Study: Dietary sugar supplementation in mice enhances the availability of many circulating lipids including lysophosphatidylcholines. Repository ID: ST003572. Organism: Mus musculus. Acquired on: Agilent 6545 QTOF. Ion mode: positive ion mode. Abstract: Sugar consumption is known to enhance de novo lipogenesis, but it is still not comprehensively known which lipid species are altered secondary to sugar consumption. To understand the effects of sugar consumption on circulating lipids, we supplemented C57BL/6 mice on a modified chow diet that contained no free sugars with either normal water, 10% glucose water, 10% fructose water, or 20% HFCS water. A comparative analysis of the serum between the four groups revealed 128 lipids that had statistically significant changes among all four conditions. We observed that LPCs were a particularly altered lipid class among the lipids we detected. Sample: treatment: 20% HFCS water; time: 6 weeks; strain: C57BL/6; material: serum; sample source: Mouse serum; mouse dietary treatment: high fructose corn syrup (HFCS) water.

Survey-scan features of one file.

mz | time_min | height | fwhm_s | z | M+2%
282.3 | 5.87 | 5.7e3 | 5 | 1 | -
438.4 | 5.87 | 2.1e3 | 15 | - | -
356.4 | 6.00 | 3.6e3 | 14 | 1 | -
336.3 | 6.22 | 5.0e3 | 9 | 1 | -
576.3 | 6.37 | 4.3e3 | 7 | 1 | -
590.3 | 6.38 | 2.9e3 | 7 | 1 | -
433.2 | 6.41 | 2.1e3 | 7 | - | -
352.3 | 6.50 | 4.4e3 | 10 | 1 | -
439.4 | 6.50 | 3.0e3 | 11 | - | -
524.4 | 6.71 | 1.4e4 | 8 | 1 | 13
524.4 | 7.21 | 1.4e5 | 7 | 1 | 3
639.3 | 7.42 | 4.1e3 | 7 | 1 | -
681.3 | 7.43 | 9.4e3 | 7 | 1 | 11
654.3 | 7.44 | 1.9e5 | 7 | 1 | 5
724.4 | 7.44 | 9.6e4 | 6 | 1 | 6
637.3 | 7.44 | 8.3e4 | 7 | 1 | -
738.4 | 7.44 | 4.4e4 | 7 | 1 | 7
659.3 | 7.44 | 1.6e4 | 7 | 1 | 7
675.3 | 7.44 | 3.3e3 | 7 | - | -
752.4 | 7.45 | 2.2e3 | 7 | 1 | -
482.3 | 7.54 | 5.6e3 | 7 | 1 | -
234.2 | 7.54 | 3.1e3 | 7 | 1 | -
550.4 | 7.54 | 3.1e3 | 7 | 1 | -
256.3 | 7.67 | 2.8e3 | 13 | 1 | -
440.4 | 7.96 | 1.1e4 | 2 | - | -
440.4 | 8.02 | 2.0e4 | 5 | 1 | 4
336.3 | 8.07 | 2.2e3 | 7 | 1 | -
354.3 | 8.08 | 3.3e3 | 7 | - | -
441.4 | 8.09 | 2.8e3 | 6 | 1 | -
376.3 | 8.10 | 2.2e3 | 7 | - | -
430.4 | 8.86 | 2.4e3 | 5 | 1 | -
473.4 | 9.46 | 3.1e3 | 7 | 1 | -
283.3 | 10.16 | 3.0e3 | 4 | - | -
282.3 | 10.22 | 1.8e4 | 12 | 1 | -
396.9 | 10.23 | 2.1e3 | 48 | - | -
199.0 | 10.24 | 4.9e3 | 21 | - | -
304.3 | 10.24 | 3.6e3 | 9 | - | -
256.3 | 10.25 | 2.6e3 | 12 | 1 | -
284.3 | 10.26 | 1.2e4 | 6 | 1 | -
681.5 | 10.53 | 2.5e3 | 7 | 1 | -
310.3 | 10.59 | 1.9e4 | 8 | 1 | 2
659.5 | 10.63 | 2.8e3 | 7 | - | -
637.5 | 10.72 | 3.0e3 | 6 | 1 | -
616.0 | 10.79 | 2.3e3 | 6 | - | -
615.5 | 10.80 | 3.0e3 | 7 | - | -
593.4 | 10.89 | 3.3e3 | 6 | - | -
593.9 | 10.90 | 2.5e3 | 7 | - | -
310.3 | 10.97 | 7.0e3 | 8 | 1 | -
571.4 | 11.01 | 3.2e3 | 6 | 1 | -
468.4 | 11.02 | 1.5e4 | 7 | 1 | 6
298.3 | 11.02 | 2.5e3 | 7 | - | -
336.3 | 11.09 | 3.3e3 | 6 | 1 | -
549.4 | 11.11 | 3.0e3 | 6 | 1 | -
527.4 | 11.21 | 2.2e3 | 7 | 1 | -
276.3 | 11.57 | 9.4e3 | 6 | 1 | -
478.4 | 11.60 | 2.5e3 | 6 | 1 | -
413.3 | 11.61 | 2.6e3 | 6 | 1 | -
371.3 | 11.84 | 9.1e3 | 5 | 1 | -
393.3 | 11.84 | 8.7e3 | 6 | 1 | -
458.4 | 11.84 | 3.5e3 | 6 | 1 | -
724.4 | 12.30 | 2.9e3 | 2 | - | -
417.2 | 12.32 | 2.4e3 | 6 | 1 | -
711.4 | 12.34 | 2.3e3 | 3 | - | -
708.4 | 12.36 | 3.1e5 | 6 | 1 | 6
638.3 | 12.36 | 9.2e4 | 5 | 1 | 5
659.3 | 12.36 | 6.4e3 | 7 | 1 | -
694.4 | 12.36 | 3.1e3 | 6 | 1 | 12
722.4 | 12.37 | 2.0e5 | 6 | 1 | 6
621.3 | 12.37 | 8.1e4 | 5 | 1 | 5
643.3 | 12.37 | 4.2e4 | 6 | 1 | 6
736.4 | 12.37 | 1.2e4 | 5 | 1 | 11
665.3 | 12.37 | 7.5e3 | 6 | 1 | 8
1263.6 | 12.37 | 3.3e3 | 4 | 1 | 28
540.4 | 12.52 | 6.0e3 | 6 | 1 | 10
338.3 | 12.65 | 4.0e3 | 4 | - | -
312.3 | 12.69 | 3.6e4 | 5 | 1 | 2
334.3 | 12.69 | 9.5e3 | 5 | 1 | -
220.9 | 12.69 | 3.8e3 | 25 | - | -
282.3 | 12.70 | 1.1e4 | 12 | 1 | 13
304.3 | 12.71 | 4.2e3 | 7 | 1 | 7
418.9 | 12.71 | 2.2e3 | 20 | - | -
360.3 | 12.76 | 5.9e4 | 6 | 1 | 2
697.7 | 12.77 | 1.1e4 | 7 | 1 | 12
382.4 | 12.77 | 3.0e3 | 9 | - | -
619.6 | 12.78 | 4.7e3 | 7 | 1 | 14
678.7 | 12.80 | 4.3e3 | 2 | - | -
226.2 | 12.81 | 3.1e3 | 7 | - | -
268.3 | 12.81 | 2.4e3 | 7 | - | -
242.9 | 12.81 | 2.2e3 | 272 | - | -
321.3 | 12.82 | 1.2e4 | 7 | 1 | -
240.2 | 12.82 | 2.8e3 | 7 | 1 | -
254.2 | 12.82 | 2.5e3 | 7 | 1 | -
156.1 | 12.82 | 2.2e3 | 8 | - | -
338.3 | 12.83 | 9.7e5 | 7 | 1 | 2
675.7 | 12.83 | 4.9e5 | 6 | 1 | 9
170.2 | 12.83 | 2.7e3 | 7 | 1 | -
212.2 | 12.83 | 2.6e3 | 7 | 1 | -
198.2 | 12.83 | 2.6e3 | 7 | 1 | -
303.3 | 12.83 | 2.6e3 | 7 | 1 | -
338.3 | 13.20 | 2.5e5 | 6 | 1 | 2
